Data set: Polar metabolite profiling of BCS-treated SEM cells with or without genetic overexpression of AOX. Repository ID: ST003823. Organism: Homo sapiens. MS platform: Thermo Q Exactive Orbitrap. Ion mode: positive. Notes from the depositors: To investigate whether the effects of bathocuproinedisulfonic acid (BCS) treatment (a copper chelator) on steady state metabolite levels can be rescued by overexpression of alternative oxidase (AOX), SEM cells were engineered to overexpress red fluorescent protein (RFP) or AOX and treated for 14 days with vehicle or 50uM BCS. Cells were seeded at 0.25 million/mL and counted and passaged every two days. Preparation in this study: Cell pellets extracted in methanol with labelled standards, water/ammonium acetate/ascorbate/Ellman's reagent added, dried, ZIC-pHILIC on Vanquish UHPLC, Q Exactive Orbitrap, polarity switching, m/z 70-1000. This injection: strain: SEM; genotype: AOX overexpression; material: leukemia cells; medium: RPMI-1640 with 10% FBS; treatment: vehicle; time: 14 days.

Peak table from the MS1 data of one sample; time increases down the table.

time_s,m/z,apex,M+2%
879,618.067,3.9e4,-
886,157.086,3.7e4,-
896,828.584,4.1e4,-
905,709.641,4.3e4,-
907,262.887,4.9e4,-
908,257.932,1.2e5,-
910,241.154,6.4e4,-
914,456.936,5.9e4,-
914,193.001,4.4e4,-
916,168.138,4.0e4,-
916,429.998,3.5e4,-
924,464.371,4.6e4,-
925,172.133,1.5e5,-
925,184.180,9.9e4,-
930,116.045,5.1e4,-
933,706.076,4.2e4,-
933,231.158,3.5e4,-
936,431.382,3.7e4,-
939,296.044,5.1e4,-
941,828.585,3.7e4,-
941,141.051,3.6e4,-
942,79.021,6.1e4,-
944,180.044,8.1e4,-
944,125.107,4.7e4,-
945,72.081,1.6e5,-
945,89.107,1.2e5,-
945,284.196,6.5e4,-
945,436.339,5.6e4,-
945,289.247,3.4e4,-
947,198.112,3.4e4,-
955,102.091,3.4e4,-
966,233.967,5.0e4,-
980,173.117,3.6e4,-
984,346.980,3.8e4,-
986,280.982,3.7e4,-
988,176.103,1.2e5,-
994,158.165,2.8e5,-
994,311.944,5.4e4,-
994,176.139,4.1e4,-
999,111.091,3.2e5,-
